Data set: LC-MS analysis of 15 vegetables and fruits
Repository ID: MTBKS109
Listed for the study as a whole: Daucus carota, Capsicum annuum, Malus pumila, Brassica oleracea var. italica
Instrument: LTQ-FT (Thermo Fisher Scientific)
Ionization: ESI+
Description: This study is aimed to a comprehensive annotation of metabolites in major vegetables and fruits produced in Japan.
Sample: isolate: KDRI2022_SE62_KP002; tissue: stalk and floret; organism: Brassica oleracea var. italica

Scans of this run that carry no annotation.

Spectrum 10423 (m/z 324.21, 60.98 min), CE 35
TOP | 268.16

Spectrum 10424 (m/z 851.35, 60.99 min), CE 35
TOP | 689.35
MID | 688.72
LOW | 671.43

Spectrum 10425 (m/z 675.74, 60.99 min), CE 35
TOP | 657.22
HIGH | 616.48, 621.41, 639.41
MID | 291.24, 513.48, 594.83, 603.06, 648.65, 658.11

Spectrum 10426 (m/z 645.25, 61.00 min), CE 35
TOP | 601.26, 627.19
MID | 303.17
LOW | 285.38, 287.20, 583.36, 599.30

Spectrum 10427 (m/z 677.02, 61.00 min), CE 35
TOP | 658.42
HIGH | 617.51
MID | 514.41, 578.25, 579.51, 618.51, 640.27
LOW | 628.93, 645.42, 650.43

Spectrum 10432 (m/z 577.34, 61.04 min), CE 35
TOP | 559.27
MID | 541.40
LOW | 442.20, 463.28, 518.34, 523.25, 532.40, 540.69, 558.04, 562.16

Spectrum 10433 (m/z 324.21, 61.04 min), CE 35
TOP | 268.10
LOW | 212.09

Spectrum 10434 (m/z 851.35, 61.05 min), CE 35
TOP | 689.43
MID | 688.75
LOW | 671.41

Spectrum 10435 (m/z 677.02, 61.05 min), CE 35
TOP | 658.22, 659.05
HIGH | 578.82, 617.49, 632.89, 640.27, 659.87
MID | 603.23, 618.50, 641.22

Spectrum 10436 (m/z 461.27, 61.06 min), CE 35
TOP | 444.22, 453.08
HIGH | 416.57
MID | 312.94, 336.36, 353.08, 399.02, 402.90, 420.90, 442.38

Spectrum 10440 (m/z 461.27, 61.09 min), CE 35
TOP | 443.18
MID | 261.09, 335.33, 402.99, 415.19, 451.86
LOW | 183.12, 289.27, 363.23, 422.06

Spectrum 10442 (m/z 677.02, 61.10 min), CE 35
TOP | 617.26, 658.23
HIGH | 618.24, 622.05, 640.34, 659.44
MID | 630.66, 632.07, 637.88, 668.07

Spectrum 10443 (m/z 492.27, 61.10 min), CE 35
TOP | 410.75, 473.80, 474.43
HIGH | 313.04, 335.29, 454.30, 461.09, 478.12, 483.31
MID | 436.33

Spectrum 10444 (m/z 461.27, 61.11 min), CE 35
TOP | 444.07, 445.08
HIGH | 343.25, 391.79, 395.01, 408.75, 416.51
MID | 315.27, 335.92, 431.15

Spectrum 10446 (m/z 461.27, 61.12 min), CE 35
TOP | 443.25
MID | 261.03, 319.01, 322.02, 335.31, 360.71, 412.16, 423.84, 442.37, 444.56

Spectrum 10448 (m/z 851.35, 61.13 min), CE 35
TOP | 689.33
MID | 688.62
LOW | 671.50

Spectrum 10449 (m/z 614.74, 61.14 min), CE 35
TOP | 557.37, 570.32, 596.45, 597.41
HIGH | 578.76, 579.51
MID | 485.21, 569.20, 571.24, 573.26

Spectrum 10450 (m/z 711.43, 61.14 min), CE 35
TOP | 623.34, 695.27
HIGH | 551.26, 677.40
MID | 515.42, 587.51, 605.17, 636.72, 640.59, 674.86

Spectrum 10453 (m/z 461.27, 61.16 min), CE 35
TOP | 443.19
MID | 335.42
LOW | 207.08, 219.11, 317.00, 369.27, 387.29, 433.34, 444.35, 461.31

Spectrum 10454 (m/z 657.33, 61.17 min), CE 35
TOP | 493.31, 511.36
HIGH | 275.24, 291.14, 495.37, 639.19
MID | 204.12, 220.06, 437.23, 640.32

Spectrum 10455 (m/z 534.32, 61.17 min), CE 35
TOP | 516.33
MID | 498.30
LOW | 183.99, 484.64

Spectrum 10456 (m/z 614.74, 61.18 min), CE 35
TOP | 597.45
HIGH | 557.32, 570.40, 571.44, 596.23
MID | 485.30, 529.40, 534.28, 556.05, 579.52

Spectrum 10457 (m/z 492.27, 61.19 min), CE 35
TOP | 474.30
HIGH | 475.52
MID | 182.91, 277.44, 324.10, 385.26, 409.60, 432.42, 448.31, 460.10

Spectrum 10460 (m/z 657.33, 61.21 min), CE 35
TOP | 511.27
HIGH | 275.18, 291.15, 493.42, 495.34
MID | 204.07, 220.12, 437.29, 639.47, 640.46

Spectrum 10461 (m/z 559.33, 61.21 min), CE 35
TOP | 541.24
HIGH | 523.23
MID | 505.29
LOW | 540.15

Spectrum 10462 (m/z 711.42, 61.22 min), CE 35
TOP | 602.96, 639.36, 693.26
HIGH | 567.39, 621.02, 621.67, 657.31, 667.47, 670.40, 674.94

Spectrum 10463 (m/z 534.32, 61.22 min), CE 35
TOP | 516.35
MID | 515.70
LOW | 184.01, 498.39, 519.65, 524.76

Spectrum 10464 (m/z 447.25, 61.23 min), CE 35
TOP | 429.29
MID | 285.14, 291.37, 335.15, 388.91, 401.19, 405.64, 420.31, 428.19, 430.27

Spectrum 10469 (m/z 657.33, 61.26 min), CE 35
TOP | 493.29, 511.39
HIGH | 275.16, 291.17, 495.23
MID | 204.10, 219.02, 220.07, 639.50, 640.39

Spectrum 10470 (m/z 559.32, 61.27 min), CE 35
TOP | 541.21
HIGH | 523.27
LOW | 505.33

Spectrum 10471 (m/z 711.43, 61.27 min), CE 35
TOP | 621.24, 639.42, 693.08
HIGH | 613.36, 657.42, 675.31
MID | 603.31, 623.29, 676.49, 702.86

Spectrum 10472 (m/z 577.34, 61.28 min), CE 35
TOP | 560.34
HIGH | 559.62
MID | 541.46, 542.40, 546.58, 558.77
LOW | 384.29, 401.53, 534.58, 555.24

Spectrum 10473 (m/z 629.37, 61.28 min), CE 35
TOP | 611.36
HIGH | 593.26
MID | 557.47, 575.35, 585.14

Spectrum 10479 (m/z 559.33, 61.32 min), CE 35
TOP | 541.28
HIGH | 523.29
LOW | 505.37

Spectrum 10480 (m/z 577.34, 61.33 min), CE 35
TOP | 560.26
HIGH | 542.34, 559.52
LOW | 353.27, 491.29, 497.05, 514.31, 524.20, 541.36, 568.90

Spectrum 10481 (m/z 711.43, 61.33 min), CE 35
TOP | 621.35, 639.21
HIGH | 692.97
MID | 567.32, 575.06, 613.31, 629.51, 657.19, 675.21, 693.93

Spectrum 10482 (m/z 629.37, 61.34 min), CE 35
TOP | 611.27
HIGH | 593.28
MID | 575.28
LOW | 432.31, 557.30, 585.09

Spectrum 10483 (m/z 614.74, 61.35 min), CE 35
TOP | 557.39
HIGH | 529.40, 579.38, 596.48, 597.43
MID | 513.33, 533.34, 561.15, 571.39, 578.33

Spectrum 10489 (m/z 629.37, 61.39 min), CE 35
TOP | 611.20
HIGH | 593.37
MID | 575.34
LOW | 432.21, 557.42, 585.19

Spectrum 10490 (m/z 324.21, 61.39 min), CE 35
TOP | 268.13
MID | 176.05
LOW | 212.13

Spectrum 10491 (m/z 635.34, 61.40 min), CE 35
TOP | 353.21, 617.39
HIGH | 309.10
MID | 265.12, 593.46, 599.35
LOW | 220.98, 335.32, 354.23, 575.36

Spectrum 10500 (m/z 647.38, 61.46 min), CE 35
TOP | 615.34, 629.37
HIGH | 603.28, 611.26
MID | 303.15, 626.59
LOW | 571.26, 575.45, 600.98, 637.84

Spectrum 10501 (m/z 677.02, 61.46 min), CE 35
TOP | 617.48, 658.41, 659.44
HIGH | 616.67, 622.30, 640.37, 657.80
MID | 576.99, 594.96, 656.59

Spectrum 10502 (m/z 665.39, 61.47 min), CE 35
TOP | 647.18
HIGH | 629.31
MID | 567.56, 593.42, 611.46, 620.90, 621.51
LOW | 612.29, 625.26, 637.93

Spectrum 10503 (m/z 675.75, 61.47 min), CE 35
TOP | 621.31, 657.20
HIGH | 616.21, 639.19
MID | 547.42, 577.40, 630.32, 631.53, 640.11, 663.32

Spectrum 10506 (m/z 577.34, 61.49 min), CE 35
TOP | 559.24
MID | 541.25
LOW | 273.00, 523.43

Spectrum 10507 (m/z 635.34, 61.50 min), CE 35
TOP | 353.14, 617.40
HIGH | 309.13
MID | 593.29, 599.43
LOW | 220.94, 265.02, 335.30, 354.23

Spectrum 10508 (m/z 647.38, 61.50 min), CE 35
TOP | 615.27
HIGH | 629.31
MID | 593.39, 603.32, 611.23, 630.45
LOW | 300.98, 303.09, 599.00, 628.56

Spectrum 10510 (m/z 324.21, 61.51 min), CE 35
TOP | 268.12
LOW | 176.02

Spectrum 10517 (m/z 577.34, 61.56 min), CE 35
TOP | 559.13
MID | 541.20
LOW | 273.07, 523.33

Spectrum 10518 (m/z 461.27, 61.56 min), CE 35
TOP | 443.22
MID | 183.04, 329.36, 335.25, 371.20, 390.31, 398.29, 444.26, 445.88, 460.99

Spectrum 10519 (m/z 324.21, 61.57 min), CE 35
TOP | 268.13
LOW | 212.12

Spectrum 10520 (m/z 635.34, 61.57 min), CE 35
TOP | 353.12, 617.38
MID | 309.06, 593.39, 599.36
LOW | 265.14, 354.20

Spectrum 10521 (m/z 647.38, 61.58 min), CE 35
TOP | 615.29, 629.12
MID | 303.18, 593.33, 603.26, 611.30
LOW | 484.94, 531.31, 561.95, 575.12

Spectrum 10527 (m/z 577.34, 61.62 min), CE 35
TOP | 559.20
MID | 541.37
LOW | 273.02, 523.19, 540.73, 558.56

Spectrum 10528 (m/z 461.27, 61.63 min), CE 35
TOP | 443.22
HIGH | 335.27
MID | 255.13, 344.96, 368.04, 415.09, 425.30, 444.13, 452.05, 461.13

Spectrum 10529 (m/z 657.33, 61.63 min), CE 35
TOP | 511.37
HIGH | 275.23, 291.22, 493.31, 495.29
MID | 203.15, 204.10, 220.13, 437.38, 639.16

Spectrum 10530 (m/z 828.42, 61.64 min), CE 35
TOP | 809.38, 810.33
HIGH | 469.11, 487.16, 666.28, 763.35, 764.40, 783.77, 792.54, 793.30

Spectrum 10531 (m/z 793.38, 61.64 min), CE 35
TOP | 415.36, 451.22
HIGH | 307.11, 349.35, 433.21, 469.33, 613.10
MID | 323.21, 341.19, 391.23

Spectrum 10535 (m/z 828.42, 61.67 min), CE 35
TOP | 469.36, 793.20, 809.69, 810.36
HIGH | 307.42, 325.03, 542.23, 648.49, 784.48, 791.76

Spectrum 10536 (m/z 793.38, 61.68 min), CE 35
TOP | 451.33
HIGH | 307.29, 341.19, 349.21, 415.35, 433.26, 469.16
MID | 323.16, 325.21, 775.44

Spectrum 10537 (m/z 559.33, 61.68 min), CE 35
TOP | 541.22
HIGH | 523.30
MID | 505.31
LOW | 273.12

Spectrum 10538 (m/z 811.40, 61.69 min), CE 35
TOP | 649.50, 712.42, 793.47
HIGH | 648.70, 676.77, 706.36, 774.87, 792.56
MID | 704.47, 780.60

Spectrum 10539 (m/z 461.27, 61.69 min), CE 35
TOP | 443.25
MID | 183.01, 299.15, 317.18, 335.31, 386.92, 398.51, 433.48, 435.28
LOW | 412.21

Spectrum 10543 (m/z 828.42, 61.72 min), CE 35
TOP | 469.16, 763.37
HIGH | 325.22, 631.22, 792.79, 793.45, 809.61, 810.36
MID | 307.11, 791.63

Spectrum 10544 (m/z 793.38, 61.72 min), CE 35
TOP | 451.26
HIGH | 341.20, 415.31, 433.29, 469.20
MID | 307.20, 349.22, 359.28, 391.30, 613.28

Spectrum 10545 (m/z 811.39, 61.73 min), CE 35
TOP | 660.64, 702.79, 720.96, 751.53, 791.90, 793.48
HIGH | 429.29, 723.32, 760.98, 792.75

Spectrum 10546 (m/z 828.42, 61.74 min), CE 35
TOP | 470.24, 667.45, 794.11, 811.41
HIGH | 308.22, 325.13, 469.30, 737.81, 792.58, 809.78

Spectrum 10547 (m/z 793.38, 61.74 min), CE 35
TOP | 451.27, 469.20
HIGH | 307.15, 341.24, 391.39, 415.27, 433.23, 434.26, 452.24, 470.29

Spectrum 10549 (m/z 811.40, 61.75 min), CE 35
TOP | 793.32
HIGH | 585.25, 588.41, 695.45, 699.26, 703.46, 737.97, 792.38
MID | 567.30, 796.35

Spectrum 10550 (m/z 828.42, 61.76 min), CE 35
TOP | 810.70
HIGH | 469.37, 487.54, 666.55, 793.25, 811.41
MID | 325.27, 631.93, 764.37, 767.30

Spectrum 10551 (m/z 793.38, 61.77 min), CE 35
TOP | 451.21
HIGH | 307.24, 415.24, 416.30, 433.25, 434.40, 452.28, 469.10, 470.26, 776.34

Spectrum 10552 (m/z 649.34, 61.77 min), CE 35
TOP | 631.22
LOW | 425.38, 469.45, 487.47, 551.16, 613.50

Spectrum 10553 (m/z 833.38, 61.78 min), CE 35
TOP | 671.32
HIGH | 509.24, 527.19
MID | 347.14, 365.08, 510.27, 583.19, 672.37
LOW | 407.20, 467.18

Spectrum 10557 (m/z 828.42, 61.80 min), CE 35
TOP | 794.21, 811.31
HIGH | 326.00, 466.00, 470.16, 575.44, 610.51, 793.06, 810.45
MID | 469.12

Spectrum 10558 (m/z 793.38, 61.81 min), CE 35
TOP | 416.33, 451.26, 452.23
HIGH | 391.24, 415.28, 433.19, 434.22, 469.44, 470.34, 776.27

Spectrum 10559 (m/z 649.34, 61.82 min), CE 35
TOP | 631.45
MID | 630.82
LOW | 469.24, 515.15, 526.49, 533.35, 605.44, 613.51, 617.27, 618.03

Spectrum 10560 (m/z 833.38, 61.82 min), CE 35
TOP | 671.37
HIGH | 509.24, 527.20
MID | 347.12, 365.15, 467.27, 583.20, 672.38
LOW | 407.16, 510.32

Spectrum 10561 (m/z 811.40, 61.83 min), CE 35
TOP | 794.40
MID | 415.43, 619.66, 626.67, 725.83, 730.62, 766.18, 769.13, 793.02, 795.50

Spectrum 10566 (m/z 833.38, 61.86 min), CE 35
TOP | 671.33
HIGH | 509.21, 527.17
MID | 347.15, 365.13, 467.22, 583.21, 672.35
LOW | 407.21, 510.35

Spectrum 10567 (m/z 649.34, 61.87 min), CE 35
TOP | 631.25
MID | 613.29
LOW | 317.08, 349.23, 492.28, 516.35, 567.72, 598.25, 604.78, 605.46

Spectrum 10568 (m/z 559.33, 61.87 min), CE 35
TOP | 541.24
HIGH | 523.37
MID | 505.30
LOW | 272.92

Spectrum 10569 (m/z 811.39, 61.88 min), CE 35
TOP | 714.67, 793.34, 794.26
HIGH | 587.31, 627.53, 647.25, 662.84, 687.32, 737.29, 762.43

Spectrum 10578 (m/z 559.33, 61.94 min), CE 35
TOP | 541.19
HIGH | 523.32
LOW | 273.15, 436.33, 505.30

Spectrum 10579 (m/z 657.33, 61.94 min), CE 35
TOP | 599.30
HIGH | 275.19, 291.17, 493.39, 495.37, 511.28
MID | 512.31, 598.47, 639.30, 640.32

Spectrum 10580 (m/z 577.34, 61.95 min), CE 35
TOP | 560.27
MID | 524.10, 542.37, 559.46
LOW | 475.45, 497.53, 518.73, 532.55, 541.48, 551.65

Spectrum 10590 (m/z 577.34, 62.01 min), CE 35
TOP | 559.11
HIGH | 541.13
LOW | 523.13

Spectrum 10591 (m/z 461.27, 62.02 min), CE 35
TOP | 443.14
MID | 322.90, 396.87
LOW | 243.13, 255.22, 317.06, 373.10, 432.79, 434.25, 444.29

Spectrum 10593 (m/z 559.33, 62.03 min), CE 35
TOP | 543.14
HIGH | 507.25, 525.27
LOW | 524.55

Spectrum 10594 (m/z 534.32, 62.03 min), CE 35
TOP | 516.30
LOW | 498.39

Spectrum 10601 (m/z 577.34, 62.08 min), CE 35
TOP | 559.22
HIGH | 541.27
MID | 558.45
LOW | 540.61, 549.18, 555.09, 567.41

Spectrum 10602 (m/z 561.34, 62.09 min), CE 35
TOP | 543.16
HIGH | 507.31, 525.24

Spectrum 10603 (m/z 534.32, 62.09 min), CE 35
TOP | 516.26
LOW | 452.88, 498.36

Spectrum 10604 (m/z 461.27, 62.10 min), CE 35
TOP | 443.10
HIGH | 335.42
MID | 184.11, 344.53, 355.50
LOW | 276.88, 315.29, 337.42, 345.45, 417.30

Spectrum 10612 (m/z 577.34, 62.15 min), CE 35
TOP | 559.23
HIGH | 541.26
LOW | 495.50, 523.44, 533.47, 558.61

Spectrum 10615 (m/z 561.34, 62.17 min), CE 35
TOP | 543.13
HIGH | 507.27, 525.26
LOW | 524.48

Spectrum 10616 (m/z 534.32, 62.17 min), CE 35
TOP | 516.36
LOW | 498.16

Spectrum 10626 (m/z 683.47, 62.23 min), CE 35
TOP | 353.28
HIGH | 335.23, 665.42
MID | 317.35, 565.24, 647.49
LOW | 235.09, 370.75, 517.51, 559.01

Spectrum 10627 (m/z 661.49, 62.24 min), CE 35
TOP | 643.39
HIGH | 644.37
MID | 565.56, 571.66, 580.39, 617.37, 618.37, 619.34, 625.50, 629.32

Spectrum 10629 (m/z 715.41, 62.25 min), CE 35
TOP | 267.03, 385.22
HIGH | 367.25, 596.08
MID | 349.19, 384.36, 478.13, 597.11, 696.22, 697.17

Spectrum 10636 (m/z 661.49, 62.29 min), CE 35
TOP | 643.26
HIGH | 617.39
MID | 529.21, 603.55, 618.38, 625.51, 644.52
LOW | 378.98, 533.14, 553.50

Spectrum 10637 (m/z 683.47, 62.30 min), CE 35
TOP | 353.30
HIGH | 335.29
MID | 317.26, 565.14, 664.75, 665.42
LOW | 235.07, 461.64, 585.42, 647.39

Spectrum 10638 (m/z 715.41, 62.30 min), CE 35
TOP | 267.03, 385.09
HIGH | 367.13
MID | 349.20, 384.25, 478.13, 596.00, 696.28, 697.28
LOW | 597.05

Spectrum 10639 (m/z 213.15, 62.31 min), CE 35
TOP | 195.02

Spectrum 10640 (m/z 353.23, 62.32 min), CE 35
TOP | 335.23
MID | 235.04
LOW | 253.12, 317.17, 334.57, 343.93

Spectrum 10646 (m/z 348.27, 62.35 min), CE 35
TOP | 212.90
MID | 194.99, 295.19, 312.83

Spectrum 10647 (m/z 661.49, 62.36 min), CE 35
TOP | 643.28
HIGH | 617.33
MID | 559.19, 580.44, 594.32, 603.42, 618.29, 625.36, 644.62
LOW | 601.20

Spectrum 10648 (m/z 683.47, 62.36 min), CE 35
TOP | 353.30
HIGH | 335.23, 565.16, 665.36
MID | 317.21, 647.34
LOW | 629.46, 648.68, 659.87, 664.62

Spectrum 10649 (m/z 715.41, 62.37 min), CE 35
TOP | 267.09, 384.98
HIGH | 367.09
MID | 349.17, 596.07, 597.11, 696.21, 697.32
LOW | 478.15, 578.11

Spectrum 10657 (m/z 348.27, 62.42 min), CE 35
TOP | 212.85
MID | 194.98, 295.09, 312.92
LOW | 172.89, 330.10

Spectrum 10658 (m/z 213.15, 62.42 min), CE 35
TOP | 194.99

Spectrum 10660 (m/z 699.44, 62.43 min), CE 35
TOP | 369.22
MID | 333.21, 681.27
LOW | 251.03, 351.27

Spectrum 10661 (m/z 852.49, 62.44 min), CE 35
TOP | 690.45
LOW | 672.45, 689.45, 834.50

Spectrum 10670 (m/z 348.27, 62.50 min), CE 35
TOP | 212.82
MID | 172.92, 195.06, 295.07, 312.76
LOW | 135.97, 155.01, 330.13, 331.20

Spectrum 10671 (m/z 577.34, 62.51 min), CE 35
TOP | 559.15
MID | 541.15
LOW | 272.91, 316.91, 335.26, 533.48, 558.10

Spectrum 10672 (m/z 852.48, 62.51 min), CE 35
TOP | 690.46
MID | 689.81
LOW | 672.37, 688.39, 834.57

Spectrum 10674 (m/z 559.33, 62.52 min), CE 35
TOP | 541.24
HIGH | 523.33
LOW | 505.31

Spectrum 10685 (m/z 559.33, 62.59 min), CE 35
TOP | 541.29
HIGH | 523.24
LOW | 505.27
